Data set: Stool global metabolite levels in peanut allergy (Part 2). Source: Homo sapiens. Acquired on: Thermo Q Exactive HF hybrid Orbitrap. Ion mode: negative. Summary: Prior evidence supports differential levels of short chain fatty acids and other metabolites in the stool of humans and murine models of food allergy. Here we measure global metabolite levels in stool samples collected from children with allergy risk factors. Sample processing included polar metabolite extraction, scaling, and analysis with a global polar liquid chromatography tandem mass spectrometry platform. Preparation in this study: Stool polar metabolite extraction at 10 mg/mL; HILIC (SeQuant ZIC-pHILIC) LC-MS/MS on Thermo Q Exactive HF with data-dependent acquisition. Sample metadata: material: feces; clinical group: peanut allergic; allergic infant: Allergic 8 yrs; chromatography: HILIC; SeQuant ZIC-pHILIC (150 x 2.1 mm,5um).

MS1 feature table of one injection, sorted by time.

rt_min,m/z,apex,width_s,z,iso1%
3.42,93.0335,2.2e5,24,-,-
3.42,317.2121,2.1e5,8,-,-
3.42,553.3377,2.0e5,28,-,-
3.42,244.1189,2.0e5,8,-,-
3.42,222.1093,1.9e5,14,-,-
3.42,291.1889,1.8e5,26,-,-
3.42,365.2337,1.8e5,12,-,-
3.42,463.3428,1.8e5,6,-,-
3.42,246.1364,1.8e5,16,-,-
3.42,215.1014,1.5e5,30,-,-
3.42,315.1237,1.4e5,24,-,-
3.42,187.0698,1.3e5,10,-,-
3.46,239.1465,2.6e5,16,-,-
3.46,399.2751,2.4e5,23,-,-
3.46,249.1490,2.3e5,10,-,-
3.46,211.0970,2.3e5,16,-,-
3.46,367.2488,1.9e5,13,-,-
3.46,393.2643,1.9e5,23,-,-
3.46,479.3015,1.8e5,26,-,-
3.46,241.1626,1.7e5,31,-,-
3.46,201.1203,1.7e5,24,-,-
3.46,278.1810,1.7e5,28,-,-
3.46,217.1152,1.7e5,18,-,-
3.46,228.1545,1.5e5,17,-,-
3.46,271.1552,1.4e5,20,-,-
3.46,451.2701,1.3e5,25,-,-
3.49,285.1706,2.1e5,25,-,-
3.49,184.1280,2.1e5,15,-,-
3.49,174.0969,2.0e5,10,-,-
3.49,261.1279,2.0e5,15,-,-
3.49,216.1255,1.9e5,10,-,-
3.49,483.2965,1.8e5,21,-,-
3.49,215.1289,1.8e5,12,-,-
3.49,208.0935,1.8e5,25,-,-
3.49,269.1396,1.6e5,18,-,-
3.49,179.0718,1.6e5,12,-,-
3.49,262.1499,1.5e5,25,-,-
3.49,341.2336,1.4e5,26,-,-
3.49,230.1229,1.3e5,20,-,-
3.49,409.2231,1.1e5,16,-,-
3.52,263.1300,2.7e5,14,-,-
3.52,271.1915,2.6e5,36,-,-
3.52,241.0995,2.6e5,8,-,-
3.52,188.1126,2.6e5,23,-,-
3.52,213.1127,2.6e5,12,-,-
3.52,181.1047,2.6e5,12,-,-
3.52,393.1953,2.5e5,21,-,-
3.52,463.3061,2.5e5,32,-,-
3.52,409.2594,2.4e5,14,-,-
3.52,195.0856,2.4e5,12,-,-
3.52,191.0996,2.3e5,10,-,-
3.52,247.1446,2.3e5,8,-,-
3.52,213.6010,2.3e5,16,-,-
3.52,283.1284,2.3e5,23,-,-
3.52,176.0945,2.2e5,6,-,-
3.52,243.1142,2.2e5,10,-,-
3.52,195.1020,2.2e5,16,-,-
3.52,157.0864,2.2e5,6,-,-
3.52,415.2697,2.1e5,12,-,-
3.52,248.1523,2.1e5,20,-,-
3.52,186.1257,2.1e5,12,-,-
3.52,221.1285,2.1e5,10,-,-
3.52,249.1602,2.1e5,10,-,-
3.52,177.1019,2.1e5,16,-,-
3.52,172.4390,2.0e5,10,-,-
3.52,222.1255,2.0e5,12,-,-
3.52,244.1387,2.0e5,18,-,-
3.52,214.1388,1.9e5,18,-,-
3.52,467.3374,1.9e5,26,-,-
3.52,941.5092,1.8e5,8,-,-
3.52,453.2852,1.8e5,14,-,-
3.52,112.7000,1.8e5,8,-,-
3.52,113.2702,1.8e5,11,-,-
3.52,250.1495,1.7e5,10,-,-
3.52,214.1207,1.7e5,10,-,-
3.52,437.2538,1.7e5,12,-,-
3.52,330.2032,1.7e5,8,-,-
3.52,243.1237,1.7e5,8,-,-
3.52,457.2801,1.7e5,20,-,-
3.52,373.2594,1.7e5,26,-,-
3.52,201.1127,1.7e5,12,-,-
3.52,242.6086,1.6e5,8,-,-
3.52,182.0942,1.6e5,8,-,-
3.52,224.0925,1.5e5,10,-,-
3.52,383.2068,1.5e5,8,-,-
3.52,200.0924,1.5e5,10,-,-
3.52,300.1929,1.5e5,10,-,-
3.52,283.1552,1.5e5,18,-,-
3.52,355.2129,1.4e5,10,-,-
3.52,407.2434,1.4e5,18,-,-
3.52,497.3128,1.3e5,8,-,-
3.52,179.1180,1.3e5,12,-,-
3.52,224.1233,1.3e5,14,-,-
3.52,226.1205,1.3e5,12,-,-
3.56,385.2230,2.7e5,11,-,-
3.56,192.1072,2.6e5,8,-,-
3.56,199.1151,2.5e5,10,-,-
3.56,241.6188,2.5e5,8,-,-
3.56,319.1295,2.5e5,10,-,-
3.56,257.1397,2.4e5,10,-,-
3.56,251.1283,2.4e5,10,-,-
3.56,193.1150,2.4e5,8,-,-
3.56,485.3121,2.3e5,12,-,-
3.56,383.2437,2.3e5,10,-,-
3.56,211.1158,2.1e5,25,-,-
3.56,413.2540,2.0e5,14,-,-
3.56,509.3119,2.0e5,23,-,-
3.56,381.2283,1.9e5,13,-,-
3.56,234.1365,1.8e5,14,-,-
3.56,161.0891,1.8e5,10,-,-
3.56,335.1612,1.8e5,22,-,-
3.56,207.1135,1.8e5,8,-,-
3.56,200.1233,1.7e5,12,-,-
3.56,155.0889,1.7e5,10,-,-
3.56,470.2655,1.7e5,10,-,-
3.56,393.2282,1.7e5,26,-,-
3.56,425.2542,1.6e5,16,-,-
3.56,387.2385,1.6e5,18,-,-
3.56,337.2019,1.6e5,20,-,-
3.56,276.1652,1.5e5,16,-,-
3.56,503.3375,1.4e5,10,-,-
3.56,157.1045,1.4e5,10,-,-
3.56,233.1291,1.2e5,18,-,-
3.59,436.2444,2.6e5,10,-,-
3.59,130.0866,2.2e5,8,-,-
3.59,127.0756,1.9e5,15,-,-
3.59,339.1814,1.0e5,10,-,-
3.62,112.9972,2.0e5,11,-,-
3.62,213.9636,1.2e5,9,-,-
3.62,271.1084,7.4e4,9,-,-
3.66,156.1023,1.8e5,13,-,-
3.66,241.1194,1.0e5,7,-,-
3.66,437.3262,8.5e4,10,-,-
3.66,120.0675,6.7e4,15,-,-
3.66,112.7225,5.4e4,7,-,-
3.68,301.2017,2.4e5,14,-,-
3.68,170.1050,1.9e5,10,-,-
3.68,237.1240,1.8e5,45,-,-
3.68,165.0161,1.6e5,13,-,-
3.68,202.1079,1.5e5,25,-,-
3.68,133.0748,1.5e5,7,-,-
3.68,552.2673,1.1e5,13,-,-
3.68,250.1083,1.0e5,29,-,-
3.68,146.4228,1.0e5,13,-,-
3.68,101.0235,7.5e4,7,-,-
3.68,241.1078,7.0e4,7,-,-
3.68,352.1296,6.8e4,12,-,-
3.68,365.1959,6.4e4,10,-,-
3.68,235.1083,5.5e4,39,-,-
3.71,160.4267,2.0e5,14,3,35
3.71,209.0669,1.3e5,8,-,-
3.71,130.0866,1.3e5,13,-,-
3.71,183.1132,1.2e5,16,-,-
3.71,321.1454,1.1e5,44,-,-
3.71,151.0393,8.2e4,7,-,-
3.71,202.0284,7.4e4,11,-,-
3.71,182.0816,7.2e4,24,-,-
3.71,378.2028,6.3e4,30,-,-
3.71,167.0344,6.2e4,13,-,-
3.71,265.1194,5.7e4,28,-,-
3.71,273.1131,5.2e4,14,-,-
3.74,100.9845,2.3e5,11,-,-
3.74,187.0604,1.8e5,14,-,-
3.74,147.0443,1.7e5,11,-,-
3.74,165.0939,1.6e5,6,-,-
3.74,165.0912,7.7e4,36,-,-
3.74,418.2344,5.8e4,13,-,-
3.74,239.0919,5.7e4,11,-,-
3.74,471.2314,5.4e4,6,-,-
3.74,80.9641,4.9e4,14,-,-
3.76,85.0647,6.8e4,16,-,-
3.78,208.0608,1.3e5,28,-,-
3.78,90.9703,8.4e4,65,-,-
3.78,210.6107,8.3e4,28,-,-
3.78,136.0019,7.7e4,19,-,-
3.78,305.1201,6.5e4,16,-,-
3.78,145.7508,6.2e4,9,-,-
3.78,424.2783,5.0e4,16,-,-
3.81,187.0606,1.7e5,19,-,-
3.81,146.4231,1.2e5,20,-,-
3.81,192.0659,9.5e4,33,-,-
3.81,169.1046,7.2e4,17,-,-
3.81,119.0493,7.0e4,10,-,-
3.81,227.2010,5.3e4,24,-,-
3.81,573.2747,4.4e4,17,-,-
3.81,357.1909,4.1e4,7,-,-
3.83,99.0438,1.8e5,4,-,-
3.83,165.0927,1.5e5,21,-,-
3.83,127.0756,1.5e5,15,-,-
3.83,307.0722,9.9e4,38,-,-
3.83,483.3316,6.7e4,21,-,-
3.83,115.0389,5.0e4,15,-,-
3.83,88.0393,4.5e4,16,-,-
3.83,134.0337,4.4e4,12,-,-
3.86,144.9746,2.3e5,16,-,-
3.86,169.0981,1.1e5,12,-,-
3.86,145.0497,1.0e5,10,-,-
3.86,149.0890,6.6e4,19,-,-
3.86,162.0553,4.7e4,8,-,-
3.86,203.0554,4.5e4,15,-,-
3.88,209.0674,1.6e5,14,-,-
3.88,236.0559,1.4e5,36,-,-
3.88,193.0867,9.9e4,18,-,-
3.88,422.2293,8.2e4,19,-,-
3.88,228.1322,6.3e4,12,-,-
3.88,183.1023,5.7e4,16,-,-
3.88,244.0282,5.6e4,19,-,-
3.88,161.0986,5.1e4,11,-,-
3.88,165.0406,5.1e4,17,-,-
3.88,123.9012,4.8e4,15,-,-
3.88,316.1873,4.3e4,15,-,-
3.90,138.0188,2.0e5,27,-,-
3.90,236.1203,1.0e5,19,-,-
3.90,133.0319,7.5e4,11,-,-
3.90,593.9830,7.2e4,12,-,-
3.90,247.1184,6.1e4,31,-,-
3.90,173.0808,5.7e4,19,-,-
3.90,149.0001,5.4e4,8,-,-
3.90,183.0656,4.7e4,9,-,-
3.92,171.1386,9.9e4,16,-,-
3.92,130.0866,9.7e4,15,-,-
3.92,103.0639,7.6e4,12,-,-
3.92,453.3211,7.3e4,23,-,-
3.92,595.9798,5.8e4,11,-,-
3.92,473.2479,4.7e4,19,-,-
3.94,352.1761,8.5e4,33,-,-
3.94,173.0816,7.9e4,9,-,-
3.94,129.0551,7.0e4,5,-,-
3.94,90.9700,6.9e4,35,-,-
3.94,85.0649,5.7e4,8,-,-
3.94,234.1689,5.6e4,21,-,-
3.94,99.0078,5.4e4,25,-,-
3.94,90.0267,4.1e4,11,-,-
3.94,174.0552,4.0e4,8,-,-
3.94,254.1031,4.0e4,9,-,-
3.97,159.0657,6.9e4,15,-,-
3.97,106.0400,6.4e4,7,-,-
3.97,269.1141,4.2e4,15,-,-
3.99,151.0394,7.6e4,14,-,-
3.99,87.0442,6.4e4,16,-,-
3.99,165.0942,5.9e4,19,-,-
3.99,114.9353,5.8e4,9,-,-
3.99,209.0817,4.8e4,15,-,-
3.99,103.9979,4.1e4,13,-,-
3.99,225.0401,3.9e4,12,-,-
3.99,233.1542,3.9e4,22,-,-
4.01,144.9747,2.2e5,13,-,-
4.01,145.0499,1.6e5,14,-,-
4.01,127.0757,1.1e5,14,-,-
4.01,91.0388,8.0e4,39,-,-
4.01,281.2482,7.5e4,32,-,-
4.01,126.0162,5.6e4,24,-,-
4.01,161.0713,4.9e4,8,-,-
4.01,133.0859,4.8e4,12,-,-
4.01,91.0366,4.5e4,25,-,-
4.03,115.0392,9.8e4,28,-,-
4.03,213.0432,8.3e4,23,-,-
4.03,288.1816,4.8e4,34,-,-
4.03,418.2346,4.5e4,12,-,-
4.03,91.0053,4.1e4,21,-,-
4.06,199.0760,1.0e5,23,-,-
4.06,116.0708,8.9e4,41,-,-
4.06,461.0029,8.5e4,18,-,-
4.06,92.0207,7.2e4,32,-,-
4.06,129.0548,6.0e4,11,-,-
4.06,93.0002,4.6e4,17,-,-
4.06,186.1127,4.6e4,10,-,-
4.08,74.9896,6.4e4,29,-,-
4.08,92.0204,6.0e4,33,-,-
4.10,184.1098,9.4e4,16,-,-
4.10,208.0971,8.5e4,20,-,-
4.10,149.0601,5.7e4,8,-,-
4.10,211.0833,5.0e4,21,-,-
4.10,141.0549,4.2e4,8,-,-
4.12,166.0537,2.1e5,46,-,-
4.12,329.1027,1.6e5,25,-,-
4.12,170.9750,1.5e5,13,-,-
4.12,145.0499,1.5e5,14,-,-
4.12,459.0060,1.2e5,22,-,-
4.12,92.0577,1.1e5,9,-,-
4.12,133.0321,9.2e4,26,-,-
4.12,199.1083,9.1e4,33,-,-
4.12,151.0395,8.7e4,14,-,-
4.12,171.0655,8.6e4,58,-,-
4.12,184.0976,8.5e4,5,-,-
4.12,453.3219,6.5e4,20,-,-
4.12,170.0940,5.3e4,20,-,-
4.12,166.9567,5.2e4,8,-,-
4.12,98.9658,4.6e4,9,-,-
4.14,396.0104,2.6e5,30,-,-
4.14,136.0476,2.4e5,13,-,-
4.14,153.0315,2.2e5,43,-,-
4.14,168.0295,8.1e4,13,-,-
4.14,80.0106,7.5e4,37,-,-
4.14,132.0480,5.8e4,24,-,-
4.14,355.1970,5.5e4,17,-,-
4.14,114.9353,5.2e4,13,-,-
4.14,405.2639,5.2e4,8,-,-
4.14,258.5944,4.9e4,9,-,-
4.16,135.0730,6.3e4,12,-,-
4.19,120.0677,6.2e4,13,-,-
4.19,195.0293,5.1e4,19,-,-
4.19,101.0232,5.1e4,6,-,-
4.19,109.0284,4.1e4,10,-,-
4.21,210.0767,9.3e4,50,-,-
4.21,155.0902,7.0e4,8,-,-
4.21,173.1008,5.5e4,9,-,-
4.21,184.0609,5.4e4,36,-,-
4.23,115.0755,1.7e5,7,-,-
4.23,92.0575,1.3e5,34,-,-
4.23,98.0238,7.2e4,24,-,-
4.23,179.0568,6.9e4,23,-,-
4.23,91.0697,5.1e4,25,-,-
4.23,191.0569,4.0e4,18,-,-
4.25,159.1020,6.5e4,11,-,-
4.25,156.0968,6.0e4,9,-,-
4.25,162.0191,5.2e4,12,-,-
4.25,316.1273,4.8e4,9,-,-
4.27,101.3012,1.1e5,14,-,-
4.27,100.8191,1.1e5,15,-,-
4.27,96.9686,9.4e4,37,-,-
4.27,400.9978,8.8e4,20,-,-
4.27,154.9979,8.3e4,13,-,-
4.27,135.0157,6.2e4,33,-,-
4.27,229.1193,6.0e4,23,-,-
4.27,159.0845,5.2e4,5,-,-
4.27,101.0747,4.8e4,7,-,-
4.29,106.0402,1.5e5,5,-,-
4.29,430.9839,6.9e4,27,-,-
4.31,115.0754,1.6e5,12,-,-
4.31,400.0043,1.0e5,24,-,-
4.31,241.1191,8.8e4,56,-,-
4.31,138.0189,8.5e4,5,-,-
4.31,129.0549,5.9e4,16,-,-
4.31,228.1362,4.8e4,11,-,-
4.31,234.0880,4.4e4,6,-,-
4.31,262.5787,4.2e4,12,-,-
4.31,257.1394,4.1e4,6,-,-
4.31,552.2695,4.0e4,11,-,-
4.33,93.0335,2.2e5,58,-,-
4.33,180.0152,2.2e5,25,-,-
4.33,461.9964,1.9e5,31,-,-
4.33,304.1605,9.6e4,31,2,38
4.33,223.0971,7.2e4,18,-,-
4.33,157.0498,5.6e4,24,-,-
4.33,235.1700,5.4e4,23,-,-
4.33,87.0076,5.3e4,8,-,-
4.33,421.2599,4.2e4,5,-,-
4.33,365.1964,4.0e4,12,-,-
4.35,144.9748,2.1e5,35,-,-
4.35,215.1397,2.0e5,57,-,-
4.35,283.2639,1.0e5,106,-,-
4.35,168.0298,9.2e4,16,-,-
4.35,96.9687,7.2e4,81,-,-
4.35,199.0797,7.0e4,7,-,-
4.35,132.0740,6.8e4,7,-,-
4.35,148.9937,6.8e4,20,-,-
4.35,432.9804,6.6e4,35,-,-
4.35,118.0580,6.5e4,5,-,-
4.35,189.0663,4.5e4,23,-,-
4.35,209.0819,4.3e4,10,-,-
4.35,224.0131,4.1e4,11,-,-
4.37,194.0453,9.9e4,24,-,-
4.37,125.0347,7.8e4,9,-,-
4.37,242.1029,6.4e4,19,-,-
4.37,182.0453,6.1e4,15,-,-
4.37,223.0606,6.0e4,19,-,-
4.37,165.0914,5.7e4,22,-,-
4.40,87.0442,6.6e4,20,-,-
4.40,111.0191,6.2e4,7,-,-
4.40,137.0235,5.4e4,4,-,-
4.41,238.0716,7.6e4,57,-,-
4.41,135.0724,6.7e4,35,-,-
4.41,103.9979,5.8e4,27,-,-
4.41,166.9568,5.4e4,22,-,-
4.44,103.0646,1.4e5,5,-,-
4.44,249.3853,1.1e5,15,-,-
4.44,307.0727,6.1e4,12,-,-
4.44,265.1444,5.6e4,20,-,-
4.44,237.0876,4.9e4,15,-,-
4.44,245.0928,4.5e4,5,-,-
4.44,285.1342,4.4e4,27,-,-
4.46,248.0924,2.0e5,36,-,-
4.46,149.0600,1.1e5,25,-,-
4.46,164.8994,6.9e4,10,-,-
4.46,126.0161,6.8e4,23,-,-
4.46,217.0711,5.1e4,30,-,-
4.46,225.0763,4.8e4,9,-,-
4.46,91.0701,4.8e4,18,-,-
4.46,141.0549,4.7e4,13,-,-
4.46,170.4422,4.6e4,13,-,-
4.46,560.9146,4.6e4,10,-,-
4.46,128.0834,4.1e4,10,-,-
4.48,305.1683,1.6e5,23,2,41
4.48,162.9022,1.2e5,13,-,-
4.48,150.0966,1.1e5,23,-,-
4.48,116.0708,8.1e4,15,-,-
4.48,162.0967,7.1e4,16,-,-
4.48,155.0889,6.5e4,40,-,-
4.48,129.0548,5.1e4,15,-,-
